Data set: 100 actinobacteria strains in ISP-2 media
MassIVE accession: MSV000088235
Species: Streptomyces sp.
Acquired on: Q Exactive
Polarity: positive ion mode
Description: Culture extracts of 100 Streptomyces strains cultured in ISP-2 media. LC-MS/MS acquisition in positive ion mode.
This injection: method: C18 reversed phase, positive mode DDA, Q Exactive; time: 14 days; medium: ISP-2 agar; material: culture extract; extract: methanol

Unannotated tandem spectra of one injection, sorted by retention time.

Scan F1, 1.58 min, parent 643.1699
productMz:349.0483, intensity:999
productMz:166.0864, intensity:909
productMz:295.1290, intensity:509
productMz:331.0377, intensity:317
productMz:277.1186, intensity:293
productMz:120.0808, intensity:270
productMz:390.0747, intensity:232
productMz:304.0507, intensity:145
productMz:350.0513, intensity:120
productMz:305.0581, intensity:102
productMz:287.0476, intensity:82
productMz:276.0559, intensity:75
productMz:278.1023, intensity:75
productMz:303.0430, intensity:71
productMz:367.0585, intensity:63
productMz:385.0848, intensity:59
productMz:167.0899, intensity:59
productMz:259.1079, intensity:50
productMz:296.1324, intensity:50
productMz:258.0452, intensity:37
productMz:232.0970, intensity:32
productMz:514.1273, intensity:31

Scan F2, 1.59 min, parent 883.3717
productMz:295.1291, intensity:999
productMz:166.0864, intensity:578
productMz:120.0808, intensity:126
productMz:296.1324, intensity:79
productMz:278.1024, intensity:52

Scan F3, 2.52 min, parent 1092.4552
productMz:177.0758, intensity:999
productMz:127.0390, intensity:147
productMz:159.0653, intensity:118
productMz:145.0496, intensity:98
productMz:129.0547, intensity:40

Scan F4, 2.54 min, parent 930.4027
productMz:177.0758, intensity:999
productMz:127.0390, intensity:164
productMz:159.0653, intensity:143
productMz:145.0496, intensity:108
productMz:129.0546, intensity:62
productMz:178.0791, intensity:33

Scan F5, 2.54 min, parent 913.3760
productMz:177.0759, intensity:999
productMz:127.0390, intensity:197
productMz:159.0654, intensity:170
productMz:145.0496, intensity:133
productMz:129.0546, intensity:73
productMz:178.0792, intensity:38

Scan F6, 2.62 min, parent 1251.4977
productMz:177.0759, intensity:999
productMz:127.0390, intensity:143
productMz:159.0653, intensity:128
productMz:145.0496, intensity:99
productMz:129.0546, intensity:47

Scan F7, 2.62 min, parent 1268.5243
productMz:177.0758, intensity:999
productMz:127.0390, intensity:115
productMz:159.0653, intensity:105
productMz:145.0496, intensity:92
productMz:129.0546, intensity:45

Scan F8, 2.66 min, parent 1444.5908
productMz:177.0758, intensity:999
productMz:127.0390, intensity:143
productMz:159.0653, intensity:127
productMz:145.0496, intensity:99
productMz:129.0546, intensity:57
productMz:178.0792, intensity:31

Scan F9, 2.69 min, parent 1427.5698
productMz:177.0758, intensity:999
productMz:127.0390, intensity:150
productMz:159.0653, intensity:136
productMz:145.0496, intensity:97
productMz:129.0548, intensity:46
productMz:178.0792, intensity:38

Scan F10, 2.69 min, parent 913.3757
productMz:177.0758, intensity:999
productMz:159.0654, intensity:188
productMz:127.0390, intensity:186
productMz:145.0495, intensity:112
productMz:129.0546, intensity:68
productMz:178.0792, intensity:40

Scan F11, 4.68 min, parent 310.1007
productMz:292.0904, intensity:999
productMz:310.1004, intensity:411
productMz:293.0940, intensity:91

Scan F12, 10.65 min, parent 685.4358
productMz:685.4358, intensity:999
productMz:123.0415, intensity:156
productMz:181.0837, intensity:65
productMz:253.1037, intensity:64
productMz:195.0990, intensity:60
productMz:313.8331, intensity:60
productMz:313.8618, intensity:59
productMz:309.1302, intensity:58
productMz:267.1203, intensity:56
productMz:313.8195, intensity:55
productMz:313.8470, intensity:52
productMz:137.0574, intensity:51
productMz:240.1937, intensity:50
productMz:258.9911, intensity:48
productMz:584.7860, intensity:45
productMz:255.1206, intensity:44
productMz:251.1257, intensity:43
productMz:528.1929, intensity:41
productMz:207.1187, intensity:40
productMz:399.0894, intensity:38
productMz:419.7390, intensity:38
productMz:287.2888, intensity:38
productMz:187.9340, intensity:38

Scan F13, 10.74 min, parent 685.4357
productMz:685.4362, intensity:999
productMz:226.9515, intensity:165
productMz:123.0416, intensity:102
productMz:617.5112, intensity:98
productMz:164.0085, intensity:58
productMz:158.9641, intensity:46
productMz:195.0994, intensity:39
productMz:240.9668, intensity:37
productMz:209.0786, intensity:37
productMz:618.5156, intensity:30
productMz:137.0572, intensity:29
productMz:120.9662, intensity:28
productMz:197.0785, intensity:27
productMz:267.1206, intensity:27
productMz:181.0838, intensity:26
productMz:543.4387, intensity:26
productMz:565.5192, intensity:25
productMz:237.1098, intensity:24
productMz:521.4574, intensity:22
productMz:179.1046, intensity:22
productMz:544.4444, intensity:21
productMz:211.0945, intensity:19
productMz:641.4191, intensity:19
productMz:223.0941, intensity:19
productMz:253.1051, intensity:18
productMz:643.4556, intensity:18
productMz:293.1355, intensity:18
productMz:205.7868, intensity:18
